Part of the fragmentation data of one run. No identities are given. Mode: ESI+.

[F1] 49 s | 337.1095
<151.0951, 64> | <156.0372, 64> | <183.1035, 78> | <199.0310, 71> | <212.9568, 101> |
<277.1450, 78> | <298.0009, 67> | <306.9423, 71> | <319.9510, 64> | <335.1794, 54> |
<337.1048, 999>

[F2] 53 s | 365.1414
<123.1127, 449> | <158.0853, 387> | <167.0735, 408> | <188.9770, 387> | <231.1130, 387> |
<243.0981, 999> | <248.1105, 387> | <269.0628, 408> | <304.0858, 489> | <348.9143, 387> |
<349.6797, 408>

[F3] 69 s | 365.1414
<140.0485, 60> | <167.0696, 45> | <183.0976, 67> | <229.0743, 60> | <231.0616, 83> |
<365.1364, 999>

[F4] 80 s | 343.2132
<105.0336, 230> | <151.0144, 37> | <163.0747, 405> | <180.0254, 37> | <181.0823, 190> |
<182.0932, 38> | <183.0988, 999> | <184.1012, 97> | <185.1051, 37> | <194.9903, 40> |
<201.1035, 44> | <257.0680, 55> | <258.0539, 46> | <279.2773, 42> | <283.1447, 37> |
<297.0356, 40> | <309.2070, 37> | <341.1591, 37>

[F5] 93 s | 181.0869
<97.9694, 999> | <105.0577, 343> | <113.9647, 522> | <116.9318, 298> | <123.0422, 775> |
<123.9591, 283> | <125.0616, 328> | <133.9757, 343> | <136.0704, 283> | <141.9592, 313> |
<142.9954, 313> | <143.0335, 418> | <144.0649, 313> | <150.0242, 283> | <151.0683, 343> |
<158.9740, 283> | <165.0907, 611> | <171.0831, 313>

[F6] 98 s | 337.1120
<117.0178, 356> | <155.0701, 373> | <176.0358, 356> | <181.0833, 999> | <182.8991, 322> |
<183.1008, 322> | <185.0186, 356> | <192.0830, 796> | <207.0192, 356> | <221.0898, 339> |
<243.8698, 356> | <258.2584, 474> | <261.2608, 423> | <296.0034, 356> | <311.1886, 373> |
<313.0786, 322> | <333.1789, 322> | <335.1815, 339>

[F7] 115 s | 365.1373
<175.0876, 78> | <178.0755, 75> | <212.9250, 89> | <226.1171, 103> | <246.1073, 68> |
<284.8770, 82> | <289.0600, 82> | <302.0888, 68> | <365.1381, 999>

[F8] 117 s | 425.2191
<105.0354, 91> | <108.9922, 95> | <119.0503, 84> | <123.0477, 183> | <124.0477, 128> |
<126.0508, 84> | <137.0229, 84> | <139.0372, 245> | <142.0556, 88> | <165.0563, 84> |
<179.0719, 102> | <223.0952, 545> | <225.1101, 560> | <226.1104, 150> | <291.0865, 999> |
<292.0898, 132> | <309.1058, 91> | <343.9972, 110>

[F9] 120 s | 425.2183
<111.0420, 52> | <123.0456, 146> | <139.0390, 312> | <141.0431, 59> | <147.0469, 73> |
<165.0548, 57> | <223.0944, 663> | <225.1106, 463> | <226.1104, 76> | <241.0557, 52> |
<273.0711, 66> | <277.0093, 52> | <291.0864, 999> | <292.0884, 236> | <345.0036, 78> |
<382.9938, 66> | <401.1365, 64> | <404.0326, 54>

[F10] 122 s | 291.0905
<109.0669, 21> | <115.0524, 22> | <119.0489, 31> | <123.0444, 399> | <139.0391, 999> |
<140.0424, 108> | <147.0444, 117> | <163.0400, 38> | <165.0557, 182> | <166.0566, 31> |
<207.0653, 97> | <233.0718, 29> | <249.0772, 30> | <251.0772, 33> | <273.0729, 62>

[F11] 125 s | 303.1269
<122.0369, 311> | <125.0905, 74> | <137.0592, 999> | <138.0627, 271> | <139.0677, 120> |
<149.0615, 70> | <151.0426, 110> | <153.0695, 120> | <159.0617, 77> | <161.0184, 77> |
<169.0685, 127> | <173.0860, 74> | <198.0653, 97> | <231.0586, 77> | <249.1262, 90> |
<273.1154, 94> | <285.2854, 80> | <288.0940, 84>

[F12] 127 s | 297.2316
<112.9885, 59> | <114.9688, 64> | <117.0904, 350> | <131.1078, 330> | <149.1166, 999> |
<150.1224, 150> | <168.0948, 89> | <171.1024, 57> | <178.1791, 62> | <184.0761, 59> |
<250.0466, 62> | <252.1227, 101> | <255.0766, 57> | <257.2469, 400> | <275.2561, 116> |
<276.2632, 76> | <277.1287, 59> | <295.1223, 86>

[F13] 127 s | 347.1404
<110.0374, 226> | <111.0442, 141> | <123.0427, 138> | <125.0599, 371> | <139.0402, 120> |
<153.0552, 230> | <154.0649, 169> | <163.0371, 99> | <165.0548, 124> | <170.0579, 134> |
<185.0814, 999> | <186.0827, 145> | <193.0498, 117> | <195.0210, 124> | <199.0648, 102> |
<221.0418, 141> | <247.0579, 124> | <347.1401, 180>

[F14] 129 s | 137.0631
<91.0565, 48> | <94.0379, 50> | <105.0352, 68> | <112.0466, 135> | <121.0378, 58> |
<121.0549, 203> | <122.0348, 304> | <122.0626, 48> | <124.0165, 53> | <129.0246, 63> |
<137.0601, 999>

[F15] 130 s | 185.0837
<97.9682, 76> | <98.9616, 51> | <105.0719, 51> | <121.0412, 58> | <124.9949, 60> |
<125.0600, 286> | <127.0395, 108> | <127.0773, 120> | <131.9758, 55> | <141.9591, 65> |
<153.0551, 999> | <154.0619, 563> | <165.0922, 92> | <170.0575, 78> | <181.1341, 53> |
<182.9932, 58> | <183.0969, 76> | <185.0805, 799>

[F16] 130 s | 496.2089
<125.0282, 58> | <125.0609, 176> | <126.0708, 66> | <137.0601, 110> | <153.0553, 115> |
<167.0735, 63> | <185.0808, 999> | <186.0845, 272> | <187.0910, 66> | <223.0867, 82> |
<281.1023, 80> | <299.1110, 148> | <303.1227, 85> | <317.1272, 63> | <333.1135, 60> |
<347.1323, 261> | <411.1086, 69> | <413.1428, 71>

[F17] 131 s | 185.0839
<95.0123, 65> | <97.9687, 59> | <107.0840, 46> | <109.0669, 52> | <110.0362, 72> |
<123.0808, 77> | <125.0599, 410> | <138.0334, 56> | <139.0358, 69> | <141.0894, 75> |
<151.0742, 62> | <152.0620, 46> | <153.0548, 999> | <154.0619, 229> | <155.0658, 94> |
<169.0908, 48> | <170.0556, 73> | <185.0812, 729>

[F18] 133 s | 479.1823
<115.0402, 222> | <133.0476, 162> | <167.0697, 324> | <178.0623, 192> | <182.0567, 400> |
<183.0605, 189> | <185.0814, 935> | <194.0596, 524> | <197.0818, 264> | <209.0804, 615> |
<220.0727, 166> | <221.0797, 219> | <227.0910, 633> | <251.0923, 226> | <281.1022, 999> |
<282.1054, 347> | <311.1113, 309> | <317.1206, 238>

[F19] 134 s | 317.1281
<149.0597, 153> | <152.0473, 118> | <167.0710, 193> | <171.0995, 118> | <181.0496, 120> |
<182.0573, 194> | <185.0816, 284> | <194.0579, 511> | <197.0804, 999> | <209.0811, 925> |
<210.0847, 122> | <219.1019, 134> | <227.0904, 357> | <235.0981, 140> | <251.0912, 241> |
<263.0916, 461> | <264.0949, 128> | <281.1025, 571>

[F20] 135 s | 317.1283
<149.0584, 173> | <167.0702, 303> | <182.0590, 192> | <185.0800, 374> | <194.0569, 771> |
<195.0632, 163> | <197.0807, 896> | <209.0808, 999> | <210.0828, 171> | <219.1024, 215> |
<221.0810, 138> | <223.0956, 213> | <227.0917, 658> | <235.0947, 171> | <251.0916, 550> |
<263.0918, 709> | <264.0948, 201> | <281.1008, 633>

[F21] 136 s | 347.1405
<95.0480, 104> | <110.0380, 77> | <111.0430, 104> | <125.0594, 202> | <127.0400, 119> |
<139.0383, 205> | <153.0559, 302> | <154.0616, 92> | <155.0824, 77> | <170.0557, 95> |
<185.0813, 999> | <186.0667, 83> | <211.0733, 344> | <225.0958, 86> | <244.0531, 86> |
<253.0801, 110> | <293.1225, 116> | <311.1290, 110>

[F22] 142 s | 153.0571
<93.0331, 389> | <99.0432, 65> | <109.1022, 62> | <110.0361, 105> | <111.0380, 65> |
<113.0222, 65> | <122.0346, 77> | <123.0824, 159> | <124.0830, 65> | <125.0598, 866> |
<126.0636, 227> | <135.0818, 114> | <135.1003, 62> | <135.1165, 62> | <137.0602, 62> |
<142.0555, 68> | <145.0640, 77> | <153.0554, 999>

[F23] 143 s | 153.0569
<93.0336, 196> | <95.0480, 63> | <107.0860, 81> | <110.0348, 60> | <113.0534, 69> |
<117.0372, 121> | <123.0785, 109> | <124.0808, 72> | <125.0601, 999> | <126.0632, 112> |
<127.0482, 75> | <131.0388, 75> | <132.0421, 66> | <135.0775, 63> | <137.0589, 72> |
<137.0973, 66> | <151.1513, 60> | <153.0554, 719>

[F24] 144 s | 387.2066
<95.0851, 86> | <113.0628, 88> | <122.0979, 75> | <123.0785, 105> | <135.1157, 113> |
<149.0962, 257> | <151.0765, 81> | <161.1318, 143> | <165.1282, 98> | <177.1138, 75> |
<179.1410, 64> | <189.1283, 184> | <190.1283, 94> | <207.1382, 999> | <208.1431, 210> |
<209.1542, 118> | <225.1466, 81> | <371.2290, 90>

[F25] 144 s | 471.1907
<116.0735, 377> | <121.0654, 377> | <123.0444, 328> | <182.0478, 344> | <185.0430, 344> |
<187.1204, 344> | <189.0481, 475> | <210.0770, 328> | <215.1209, 344> | <225.0809, 344> |
<243.0863, 590> | <283.1502, 999> | <287.1465, 328> | <297.1367, 409> | <309.1721, 328> |
<319.0556, 344> | <393.1611, 393> | <469.1722, 720>

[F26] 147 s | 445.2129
<91.0515, 51> | <107.0889, 38> | <111.0431, 40> | <145.1035, 58> | <147.0797, 55> |
<158.0722, 35> | <175.0738, 53> | <193.0889, 42> | <199.1165, 42> | <211.1115, 51> |
<217.1253, 64> | <229.1216, 59> | <235.1390, 50> | <247.1344, 190> | <248.1363, 54> |
<265.1439, 999> | <266.1476, 159> | <443.2237, 36>

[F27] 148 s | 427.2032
<105.0719, 90> | <107.0848, 79> | <113.0729, 76> | <117.0722, 79> | <132.0900, 87> |
<133.0515, 87> | <139.9849, 76> | <184.0729, 242> | <193.0849, 79> | <255.1176, 83> |
<260.1693, 79> | <265.1437, 999> | <266.1459, 119> | <335.1232, 90> | <380.2324, 79> |
<407.1998, 87> | <409.1872, 79> | <425.1479, 87>

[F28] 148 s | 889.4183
<119.0862, 126> | <127.1087, 73> | <151.0388, 73> | <167.1146, 82> | <186.1073, 76> |
<193.0876, 183> | <199.1113, 111> | <247.1340, 424> | <248.1371, 114> | <265.1427, 999> |
<266.1469, 275> | <283.1547, 117> | <284.1610, 82> | <427.1921, 98> | <445.2056, 338> |
<445.3063, 73> | <446.2135, 123> | <467.1900, 101>

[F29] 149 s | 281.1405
<98.9769, 50> | <115.0518, 52> | <132.0467, 47> | <148.0582, 50> | <149.0274, 68> |
<177.1613, 56> | <216.0433, 50> | <217.1258, 56> | <220.0741, 56> | <221.1934, 54> |
<242.0631, 54> | <243.2244, 81> | <250.0716, 54> | <255.1146, 54> | <265.1418, 277> |
<266.1423, 83> | <279.1188, 122> | <281.1365, 999>

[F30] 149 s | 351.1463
<131.0476, 39> | <149.0978, 47> | <209.0782, 49> | <223.1997, 54> | <225.1166, 79> |
<261.1162, 57> | <267.1779, 52> | <284.1459, 49> | <293.1303, 57> | <314.1137, 59> |
<335.1524, 49> | <349.2560, 54> | <351.1418, 999>

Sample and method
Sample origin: Homo sapiens
Acquired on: maXis
Material: skin swab
Project: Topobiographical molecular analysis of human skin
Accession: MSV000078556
